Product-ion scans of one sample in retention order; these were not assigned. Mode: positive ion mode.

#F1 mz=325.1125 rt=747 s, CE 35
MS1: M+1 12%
(268.1821,100) / (162.9658,89) / (288.8241,38) / (144.9923,25) / (269.2191,24) / (270.9719,14) / (126.9799,14) / (96.9536,8) / (307.1021,8) / (259.0741,3) / (212.0718,3) / (253.0369,3) / (247.0500,2) / (205.0413,2)

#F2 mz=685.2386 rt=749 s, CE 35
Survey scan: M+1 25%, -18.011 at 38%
(378.7782,100) / (447.9182,55) / (377.7327,41)

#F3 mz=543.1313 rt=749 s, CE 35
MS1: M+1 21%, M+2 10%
(381.1188,100) / (363.1172,2)

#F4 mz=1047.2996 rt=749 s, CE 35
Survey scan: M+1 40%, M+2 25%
(929.3254,100) / (799.9348,67) / (752.2347,60) / (711.7213,26) / (765.1497,13)

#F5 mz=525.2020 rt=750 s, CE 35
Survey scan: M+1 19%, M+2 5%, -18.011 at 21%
(443.6569,100) / (444.3007,23) / (363.2638,10) / (354.4261,5) / (353.7428,4) / (327.3077,2) / (374.0508,1)

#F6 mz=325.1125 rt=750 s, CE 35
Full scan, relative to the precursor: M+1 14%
(268.2071,100) / (162.9949,91) / (288.8711,52) / (144.9221,28) / (269.2877,24) / (271.0599,20) / (127.0010,15) / (306.9164,13) / (96.9950,8) / (258.7862,6) / (205.0093,4) / (253.0041,4) / (212.1001,3) / (217.0990,2)

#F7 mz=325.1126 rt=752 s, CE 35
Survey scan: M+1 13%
(163.0109,100) / (268.1670,98) / (288.8946,63) / (144.9655,30) / (271.0964,29) / (269.2726,28) / (127.0114,15) / (306.9568,15) / (97.0123,9) / (259.0075,8) / (205.0804,7) / (252.9742,6) / (288.0955,5) / (212.1025,3)

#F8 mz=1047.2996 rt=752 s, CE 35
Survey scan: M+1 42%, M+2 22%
(914.7183,100) / (1003.8950,57)

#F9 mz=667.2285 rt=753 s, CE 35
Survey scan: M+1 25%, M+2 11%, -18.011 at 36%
(508.4573,100) / (333.1151,46)

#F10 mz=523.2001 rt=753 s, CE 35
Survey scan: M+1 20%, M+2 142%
(284.2065,100) / (313.3633,51) / (486.7264,37) / (326.1699,24)

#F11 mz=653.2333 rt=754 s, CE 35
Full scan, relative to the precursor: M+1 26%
(491.0006,100) / (325.1251,72) / (311.0481,26) / (270.9099,8) / (473.1940,5) / (342.8287,5) / (635.1138,4) / (486.7259,3) / (289.1153,3) / (370.4417,3) / (520.3223,3) / (293.2101,2) / (579.1264,2) / (277.9408,1)

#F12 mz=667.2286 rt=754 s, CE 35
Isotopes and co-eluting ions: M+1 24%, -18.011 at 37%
(648.5477,100) / (546.4835,60)

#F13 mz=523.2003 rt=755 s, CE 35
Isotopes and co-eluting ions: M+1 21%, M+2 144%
(504.3793,100) / (325.1649,78) / (342.8143,60) / (505.1093,53) / (163.1541,42) / (344.2352,22) / (340.1497,21) / (487.3971,21) / (486.6831,20) / (476.9429,16) / (359.4269,9) / (349.3854,9) / (326.2145,8)

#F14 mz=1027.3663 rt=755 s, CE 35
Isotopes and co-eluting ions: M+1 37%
(529.3709,100) / (837.2064,74) / (823.3171,70) / (571.2278,34)

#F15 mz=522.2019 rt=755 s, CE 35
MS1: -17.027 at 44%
(325.0429,100) / (504.1703,43) / (504.8385,40) / (487.0671,21) / (162.9492,14) / (486.4526,10) / (270.8121,10) / (324.3284,7) / (289.0730,6) / (339.7209,6) / (343.2482,6) / (253.0869,4) / (485.2180,3) / (388.3140,3)

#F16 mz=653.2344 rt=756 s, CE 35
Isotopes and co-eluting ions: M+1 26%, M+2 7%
(490.9943,100) / (324.8693,94) / (311.1670,33) / (289.0065,18) / (342.9893,13) / (490.3824,12) / (307.0577,12) / (634.8260,9) / (270.9248,8) / (420.8350,7) / (323.3386,4) / (519.1447,3) / (504.7634,3) / (252.8544,2)

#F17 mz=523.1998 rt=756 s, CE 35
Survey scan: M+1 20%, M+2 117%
(324.8826,100) / (504.7675,63) / (342.9841,36) / (486.7647,34) / (342.3693,14) / (504.0236,8) / (162.9920,7) / (505.8095,5) / (325.9844,5) / (341.1580,4) / (487.6926,3) / (180.9965,3) / (288.6830,3) / (339.7950,3)

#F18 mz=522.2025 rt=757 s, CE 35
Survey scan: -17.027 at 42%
(325.1483,100) / (504.6110,85) / (486.6584,38) / (162.8871,15) / (343.2719,13) / (505.3038,11) / (503.3698,6) / (450.7900,5) / (271.3091,4) / (445.2509,3) / (241.2854,3) / (359.4088,3) / (286.9860,3) / (341.2401,2)

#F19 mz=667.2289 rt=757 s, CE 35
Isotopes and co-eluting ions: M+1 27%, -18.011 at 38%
(475.3499,100) / (338.3059,65) / (630.7292,63) / (461.5032,63) / (285.0416,53) / (322.9556,47) / (605.4439,35) / (547.2209,33) / (337.3670,29) / (484.9428,15) / (487.0308,15)

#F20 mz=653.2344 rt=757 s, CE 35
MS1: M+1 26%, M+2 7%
(490.9861,100) / (325.0057,61) / (311.2237,17) / (342.7277,10) / (487.0792,9) / (289.0906,5) / (635.4144,4) / (504.7838,4) / (387.2469,4) / (482.1728,4) / (420.7780,3) / (555.2812,2) / (636.2393,2) / (587.9202,2)

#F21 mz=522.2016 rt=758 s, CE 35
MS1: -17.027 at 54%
(324.9926,100) / (504.8898,74) / (342.7552,37) / (486.8276,35) / (485.9661,16) / (504.0316,11) / (162.9300,9) / (503.4014,5) / (297.1080,5) / (306.8843,4) / (389.9457,3) / (481.4327,3) / (440.1346,3) / (406.1721,2)

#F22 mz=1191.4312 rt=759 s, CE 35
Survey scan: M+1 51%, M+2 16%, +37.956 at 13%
(1105.2263,100)

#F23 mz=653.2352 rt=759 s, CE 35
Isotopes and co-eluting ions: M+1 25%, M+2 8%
(490.9482,100) / (325.0325,60) / (310.9902,42) / (504.7968,14) / (586.1153,7) / (532.9325,6) / (492.0413,5) / (473.2112,5) / (241.1825,4) / (342.8423,4) / (270.8354,4) / (337.2809,4) / (450.7983,4) / (635.2509,3)

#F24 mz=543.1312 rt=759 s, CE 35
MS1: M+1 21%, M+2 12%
(381.1484,100) / (382.2448,27) / (363.0455,4)

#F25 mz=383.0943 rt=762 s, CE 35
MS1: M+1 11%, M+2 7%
(365.0926,100) / (221.1334,36) / (279.0001,32) / (293.0783,11) / (191.2092,10) / (339.1921,8) / (237.2256,6) / (193.1527,6) / (347.1862,5) / (251.9323,5) / (131.0903,4) / (234.9988,4) / (157.0477,4) / (205.0344,4)

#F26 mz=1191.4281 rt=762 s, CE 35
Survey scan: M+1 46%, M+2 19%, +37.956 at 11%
(1029.4932,100) / (597.3788,14)

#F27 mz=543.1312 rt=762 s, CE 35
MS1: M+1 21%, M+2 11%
(381.1398,100) / (382.1478,24) / (363.2107,2)

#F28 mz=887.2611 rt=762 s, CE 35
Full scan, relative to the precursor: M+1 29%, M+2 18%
(822.5928,100) / (319.9374,95) / (537.4822,63) / (439.0859,28) / (735.5252,25)

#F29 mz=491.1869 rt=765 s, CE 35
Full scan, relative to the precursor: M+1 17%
(149.0021,100) / (473.4836,7) / (147.1638,5) / (436.4889,4) / (340.6939,3) / (400.9788,3) / (311.0054,3) / (449.8330,2) / (393.3221,2) / (291.1479,1)

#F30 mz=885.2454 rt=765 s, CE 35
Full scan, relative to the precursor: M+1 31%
(867.8873,100) / (704.0298,95) / (531.5125,63) / (543.4389,43) / (529.0194,30)

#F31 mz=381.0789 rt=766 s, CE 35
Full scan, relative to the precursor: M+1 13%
(221.0530,100) / (202.9851,58) / (201.0087,46) / (205.1026,45) / (237.1561,32) / (365.3766,28) / (220.1145,22) / (202.0027,19) / (218.9586,19) / (347.2439,12) / (374.2348,10) / (275.1077,10) / (163.0460,8) / (293.0321,7)

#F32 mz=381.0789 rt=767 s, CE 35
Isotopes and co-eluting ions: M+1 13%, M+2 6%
(201.0624,100) / (219.0737,85) / (363.4390,9) / (345.1654,6) / (290.0795,4) / (142.9088,2) / (331.2993,2) / (305.1626,1) / (189.0193,1) / (357.0349,1)

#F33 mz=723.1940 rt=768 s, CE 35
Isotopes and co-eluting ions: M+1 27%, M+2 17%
(441.0614,100) / (704.5549,55) / (500.6577,29)

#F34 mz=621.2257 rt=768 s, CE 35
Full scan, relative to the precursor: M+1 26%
(279.3051,100) / (603.0392,75) / (583.1229,47) / (464.9496,29) / (471.1802,23) / (423.4221,19) / (296.0733,18) / (559.8195,18) / (324.9294,17)

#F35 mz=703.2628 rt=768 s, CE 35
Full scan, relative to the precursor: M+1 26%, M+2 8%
(541.5903,100) / (395.6555,63)

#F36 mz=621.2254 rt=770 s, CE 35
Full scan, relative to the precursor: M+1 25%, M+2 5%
(488.4225,100) / (283.3922,70) / (324.3578,34)

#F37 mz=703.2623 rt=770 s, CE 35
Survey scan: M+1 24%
(541.5760,100)

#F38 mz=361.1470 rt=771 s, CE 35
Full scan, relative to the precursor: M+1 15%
(324.8888,100) / (342.9068,65) / (324.1082,23) / (289.0794,16) / (342.2560,16) / (306.7221,13) / (276.7765,6) / (162.9390,6) / (181.0504,6) / (325.9712,5) / (199.1234,5) / (258.7713,5) / (344.0493,4) / (126.9743,3)

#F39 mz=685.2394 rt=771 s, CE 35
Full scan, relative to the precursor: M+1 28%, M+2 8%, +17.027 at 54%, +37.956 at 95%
(598.7693,100) / (465.5162,92)

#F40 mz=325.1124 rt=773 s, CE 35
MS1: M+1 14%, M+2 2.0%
(289.0664,100) / (271.0258,42) / (162.9409,34) / (144.9953,23) / (126.9410,16) / (268.1902,16) / (259.0464,15) / (253.0476,15) / (307.1652,9) / (269.2513,8) / (258.2307,6) / (247.1218,4) / (97.0192,4) / (216.9462,4)

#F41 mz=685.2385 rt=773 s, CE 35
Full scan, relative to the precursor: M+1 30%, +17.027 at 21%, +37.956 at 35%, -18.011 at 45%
(398.3128,100) / (462.1193,57) / (347.3441,47) / (639.6313,32) / (625.6497,29)

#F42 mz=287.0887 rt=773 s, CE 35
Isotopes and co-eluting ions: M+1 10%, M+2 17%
(124.9489,100)

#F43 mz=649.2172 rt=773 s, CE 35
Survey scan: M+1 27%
(325.1330,100) / (235.8734,55)

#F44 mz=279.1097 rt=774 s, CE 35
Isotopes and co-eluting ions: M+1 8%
(148.9914,100) / (131.0374,31) / (261.1539,3) / (84.9011,2) / (103.1053,1)

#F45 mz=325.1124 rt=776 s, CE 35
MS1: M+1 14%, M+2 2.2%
(288.9139,100) / (271.0436,40) / (162.9744,31) / (288.2740,18) / (144.9562,18) / (126.9702,14) / (258.9035,14) / (252.9662,11) / (268.2076,11) / (307.0797,10) / (247.0378,6) / (269.2063,4) / (258.1277,3) / (216.9397,3)

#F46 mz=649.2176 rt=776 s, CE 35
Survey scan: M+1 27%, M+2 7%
(258.9629,100) / (593.1706,79) / (461.9707,78) / (618.6055,74) / (592.3173,55) / (575.0254,52) / (429.3284,42)

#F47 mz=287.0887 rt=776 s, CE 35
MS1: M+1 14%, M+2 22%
(124.8988,100)

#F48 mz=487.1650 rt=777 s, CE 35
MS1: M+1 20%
(324.9768,100) / (288.8914,36) / (271.0982,12) / (258.9231,5) / (307.1637,3) / (223.1089,3) / (431.5026,3) / (451.1560,2) / (253.2401,2) / (375.2466,2) / (145.0475,2) / (175.1624,1) / (162.9635,1)

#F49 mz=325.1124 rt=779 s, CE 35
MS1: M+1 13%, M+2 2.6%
(288.8843,100) / (271.0247,34) / (162.9243,26) / (145.0073,18) / (127.0605,15) / (253.0027,10) / (259.1523,10) / (307.1171,9) / (268.2362,8) / (287.7531,7) / (269.1983,5) / (246.9980,4) / (222.9724,3) / (97.0506,3)

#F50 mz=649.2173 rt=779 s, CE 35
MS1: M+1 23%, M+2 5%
(324.6609,100) / (487.0992,60) / (466.7039,50) / (475.1488,43) / (620.7527,36) / (282.2807,27) / (586.4819,22) / (594.2622,17) / (480.8565,9) / (631.6609,9)

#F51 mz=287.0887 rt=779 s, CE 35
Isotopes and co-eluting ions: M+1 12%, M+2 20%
(124.9191,100)

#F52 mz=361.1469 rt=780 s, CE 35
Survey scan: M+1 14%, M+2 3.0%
(324.8815,100) / (342.9277,75) / (342.2280,20) / (288.9928,18) / (324.1957,11) / (325.9257,8) / (307.0236,8) / (276.8124,7) / (199.0083,6) / (343.9662,5) / (181.0399,5) / (162.8453,4) / (258.9220,4) / (126.9518,4)

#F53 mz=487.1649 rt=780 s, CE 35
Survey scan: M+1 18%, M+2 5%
(325.1012,100) / (289.0701,37) / (271.0959,14) / (252.9237,6) / (431.2475,6) / (163.0029,5) / (306.6921,5) / (144.9621,5) / (375.2068,4) / (287.9706,3) / (223.0311,3) / (259.1802,2) / (229.0262,2) / (247.0450,1)

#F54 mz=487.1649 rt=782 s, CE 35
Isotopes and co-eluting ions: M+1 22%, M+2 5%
(324.9514,100) / (289.2433,18) / (253.1898,7) / (271.0301,5) / (430.8239,4) / (431.4453,3) / (306.7143,3) / (145.0477,3) / (162.9638,2) / (223.0648,2) / (210.8323,2) / (355.7717,1) / (247.1658,1) / (287.2330,1)

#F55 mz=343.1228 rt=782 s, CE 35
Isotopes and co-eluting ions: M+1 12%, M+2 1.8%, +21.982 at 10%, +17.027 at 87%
(288.9338,100) / (325.2036,55) / (271.1080,43) / (307.2263,22) / (258.9970,19) / (287.9479,15) / (127.1520,15) / (145.1860,10) / (226.9887,9) / (180.9646,8) / (283.2872,7) / (323.0522,7) / (326.1542,6) / (163.0827,5)

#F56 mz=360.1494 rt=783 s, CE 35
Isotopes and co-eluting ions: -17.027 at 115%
(324.9576,100) / (342.8104,75) / (324.2936,28) / (288.9349,24) / (306.9412,11) / (198.0741,6) / (180.0956,6) / (258.7677,6) / (126.9867,5) / (277.0219,4) / (145.0359,4) / (162.9368,4) / (276.2604,3) / (322.8297,1)

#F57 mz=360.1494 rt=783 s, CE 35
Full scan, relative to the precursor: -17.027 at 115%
(324.9032,100) / (342.8301,76) / (306.8235,12) / (288.9795,12) / (324.1302,10) / (326.0501,6) / (276.9080,5) / (162.9711,5) / (180.9716,5) / (343.9843,5) / (199.1639,4) / (144.8192,4) / (258.8245,4) / (127.0084,4)

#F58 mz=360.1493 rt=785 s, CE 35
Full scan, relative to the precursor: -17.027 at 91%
(324.9016,100) / (342.9974,62) / (289.0146,15) / (342.3113,11) / (323.9519,10) / (306.8453,9) / (180.0077,7) / (198.1538,6) / (144.8160,5) / (276.9656,5) / (162.9662,4) / (126.9520,3) / (258.9030,3) / (341.3631,3)

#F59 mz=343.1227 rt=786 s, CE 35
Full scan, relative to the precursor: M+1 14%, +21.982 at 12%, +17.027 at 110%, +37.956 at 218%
(324.9109,100) / (288.8292,53) / (162.9572,11) / (181.0807,8) / (127.0383,7) / (271.0945,7) / (145.0197,6) / (289.8752,5) / (180.0392,5) / (288.0679,4) / (326.0237,3) / (210.7726,2) / (307.0586,2) / (223.2108,2)

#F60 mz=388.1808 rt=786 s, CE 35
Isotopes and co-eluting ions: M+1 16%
(288.8162,100) / (324.9982,78) / (126.9458,65) / (225.9171,54) / (208.0928,54) / (162.9866,51) / (144.9402,48) / (324.3765,32) / (258.7855,25) / (307.1131,10) / (253.1245,6) / (271.2463,6) / (256.8848,4) / (341.9713,2)

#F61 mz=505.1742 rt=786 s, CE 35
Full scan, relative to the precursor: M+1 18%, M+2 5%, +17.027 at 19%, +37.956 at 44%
(325.1802,100) / (288.9722,48) / (486.6974,33) / (435.9121,22) / (294.9658,20) / (394.2403,19) / (242.0786,15) / (271.1394,9) / (163.0876,7) / (445.4923,6)

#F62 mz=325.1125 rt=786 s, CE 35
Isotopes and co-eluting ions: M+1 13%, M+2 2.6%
(269.2149,100) / (268.2577,29) / (290.1126,18) / (270.2825,10) / (289.3549,9) / (271.9237,7) / (144.9743,4) / (259.9712,3) / (308.1779,3) / (213.1220,3) / (186.2090,3) / (163.1341,3) / (163.8973,2) / (254.1253,2)

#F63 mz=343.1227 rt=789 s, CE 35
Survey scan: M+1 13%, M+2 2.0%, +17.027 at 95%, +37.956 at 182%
(324.7443,100) / (289.0190,22) / (180.0121,8) / (307.0627,6) / (162.8936,6) / (144.8739,5) / (180.9241,4) / (258.7173,4) / (277.2166,3) / (288.3044,3) / (325.8974,2) / (315.6862,1) / (323.8108,1) / (271.3244,1)

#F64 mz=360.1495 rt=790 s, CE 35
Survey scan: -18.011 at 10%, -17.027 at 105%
(325.0638,100) / (342.8706,81) / (324.3380,44) / (341.7387,22) / (288.9320,22) / (306.2944,10) / (307.1201,8) / (126.9098,7) / (180.1439,7) / (144.9215,6) / (162.9668,5) / (197.9989,4) / (276.0402,3) / (259.0569,2)

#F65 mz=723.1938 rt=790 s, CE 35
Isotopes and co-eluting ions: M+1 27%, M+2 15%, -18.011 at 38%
(229.0428,100) / (539.5784,79)

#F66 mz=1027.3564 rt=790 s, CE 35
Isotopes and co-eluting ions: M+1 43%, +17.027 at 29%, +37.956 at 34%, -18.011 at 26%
(633.0151,100) / (913.6157,89) / (703.3516,57)

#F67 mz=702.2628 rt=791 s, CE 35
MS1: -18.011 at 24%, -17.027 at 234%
(539.2095,100) / (505.5851,93)

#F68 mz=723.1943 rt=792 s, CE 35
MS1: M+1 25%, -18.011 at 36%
(308.2135,100) / (595.6972,75) / (441.1478,56) / (666.0560,42)

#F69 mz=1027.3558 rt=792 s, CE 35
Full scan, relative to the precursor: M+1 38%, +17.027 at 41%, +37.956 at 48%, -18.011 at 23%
(836.1925,100) / (967.7628,46) / (847.5638,46) / (837.9463,45)

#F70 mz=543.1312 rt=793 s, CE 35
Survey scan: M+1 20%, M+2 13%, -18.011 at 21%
(381.2469,100) / (363.1956,29)

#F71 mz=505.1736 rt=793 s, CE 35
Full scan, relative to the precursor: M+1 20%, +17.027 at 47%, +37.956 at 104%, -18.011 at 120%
(325.0845,100) / (289.0206,23) / (268.2367,20) / (308.2080,19) / (379.7199,15) / (253.0988,11) / (335.3396,11) / (342.1792,8) / (198.8907,6) / (311.3704,5)

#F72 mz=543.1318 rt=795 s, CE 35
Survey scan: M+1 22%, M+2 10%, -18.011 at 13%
(381.1703,100) / (363.1392,31)

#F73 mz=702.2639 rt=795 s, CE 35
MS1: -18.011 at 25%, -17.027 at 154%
(701.8710,100)

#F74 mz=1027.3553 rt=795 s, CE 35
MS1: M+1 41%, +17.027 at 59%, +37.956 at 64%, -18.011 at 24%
(433.2338,100) / (967.8248,68)

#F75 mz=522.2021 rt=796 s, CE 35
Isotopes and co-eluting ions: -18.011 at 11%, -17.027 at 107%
(270.2743,100) / (325.1221,65) / (297.2495,46) / (504.2102,36) / (486.7811,22) / (342.0285,22) / (287.9695,21) / (324.1941,21) / (446.3777,19) / (342.7054,19) / (163.1557,19) / (313.2767,15) / (289.2687,9) / (505.4370,5)

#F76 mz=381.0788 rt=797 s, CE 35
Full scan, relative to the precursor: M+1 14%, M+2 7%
(201.0096,100) / (219.0460,83) / (351.1313,3) / (249.2101,3) / (337.3649,3) / (363.2457,2) / (261.0261,2)

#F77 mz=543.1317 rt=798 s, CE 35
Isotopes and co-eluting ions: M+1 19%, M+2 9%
(381.2302,100) / (363.1638,46)

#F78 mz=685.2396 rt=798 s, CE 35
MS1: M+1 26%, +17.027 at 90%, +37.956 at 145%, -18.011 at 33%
(614.5956,100) / (612.7121,88) / (523.2277,84) / (331.4638,60)

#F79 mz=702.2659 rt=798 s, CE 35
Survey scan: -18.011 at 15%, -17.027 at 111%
(395.4081,100)

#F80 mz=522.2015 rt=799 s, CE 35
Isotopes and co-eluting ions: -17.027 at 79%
(324.8713,100) / (343.0955,42) / (486.8890,33) / (254.0673,10) / (505.1620,8) / (503.3715,8) / (271.2434,7) / (450.8281,7) / (235.0778,7) / (210.9424,4) / (504.5379,4) / (187.0198,4) / (223.0512,3) / (247.0854,2)

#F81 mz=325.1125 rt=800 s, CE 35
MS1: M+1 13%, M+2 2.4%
(268.1935,100) / (288.8075,87) / (271.0329,29) / (162.9607,22) / (269.2275,21) / (144.9651,14) / (253.0345,10) / (127.0086,9) / (259.1182,7) / (307.1805,7) / (247.0068,4) / (222.9539,4) / (212.1184,3) / (97.0209,2)

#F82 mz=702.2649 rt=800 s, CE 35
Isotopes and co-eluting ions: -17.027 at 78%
(684.0478,100)

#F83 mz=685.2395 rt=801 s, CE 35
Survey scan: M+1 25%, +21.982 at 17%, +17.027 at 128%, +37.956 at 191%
(533.2024,100) / (613.6284,62)

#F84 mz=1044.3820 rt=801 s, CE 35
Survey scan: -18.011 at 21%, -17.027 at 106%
(714.1130,100) / (775.6886,35) / (846.1481,21)

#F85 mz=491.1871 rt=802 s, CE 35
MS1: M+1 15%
(149.0380,100) / (263.1518,2) / (449.8751,2) / (297.3168,2) / (371.3592,1) / (359.3579,1)

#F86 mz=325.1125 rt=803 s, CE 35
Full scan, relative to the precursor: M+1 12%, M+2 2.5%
(268.1834,100) / (288.8908,71) / (271.0028,22) / (269.2439,20) / (162.9233,18) / (144.9742,12) / (253.0136,9) / (259.1195,9) / (307.1085,7) / (127.0348,7) / (288.1310,7) / (212.1643,3) / (246.9805,3) / (223.0412,2)

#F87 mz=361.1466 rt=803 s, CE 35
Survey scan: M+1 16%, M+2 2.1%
(324.9157,100) / (342.8063,78) / (324.2025,13) / (288.9765,12) / (307.0168,10) / (325.8927,9) / (344.0048,7) / (276.6913,7) / (162.8789,6) / (199.0977,6) / (127.0186,5) / (180.9796,5) / (145.0146,4) / (258.9319,3)

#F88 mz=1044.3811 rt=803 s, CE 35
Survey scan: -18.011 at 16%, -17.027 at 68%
(990.7424,100) / (1027.2168,84) / (414.1895,34)

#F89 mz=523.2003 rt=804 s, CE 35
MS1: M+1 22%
(324.9078,100) / (342.9707,39) / (504.6956,23) / (486.8073,17) / (487.7625,15) / (505.5115,10) / (325.8450,9) / (342.2903,6) / (162.9476,6) / (223.2388,5) / (259.0435,5) / (352.1332,4) / (344.0691,4) / (485.9532,3)

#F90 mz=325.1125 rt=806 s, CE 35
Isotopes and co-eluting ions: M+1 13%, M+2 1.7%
(268.1813,100) / (289.0330,24) / (269.2159,17) / (271.0629,10) / (162.8705,10) / (288.3474,7) / (144.9079,6) / (307.1235,5) / (126.9757,4) / (212.1655,3) / (259.0736,3) / (253.0551,2)

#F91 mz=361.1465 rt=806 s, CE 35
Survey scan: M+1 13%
(324.9261,100) / (342.8863,76) / (289.0030,15) / (307.0284,12) / (325.9771,12) / (324.0350,11) / (342.1008,10) / (343.8904,9) / (181.0199,8) / (199.0854,6) / (276.7159,6) / (127.0295,5) / (162.9455,4) / (258.9666,3)

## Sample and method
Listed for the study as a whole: Petroselinum crispum, blank sample
Acquired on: LTQ-FT (Thermo Fisher Scientific)
This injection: treatment: cultivation shelf grown, 15N labeled; tissue: root; cultivar: Paramount; organism: Petroselinum crispum
Study: LC-MS analysis of parsley
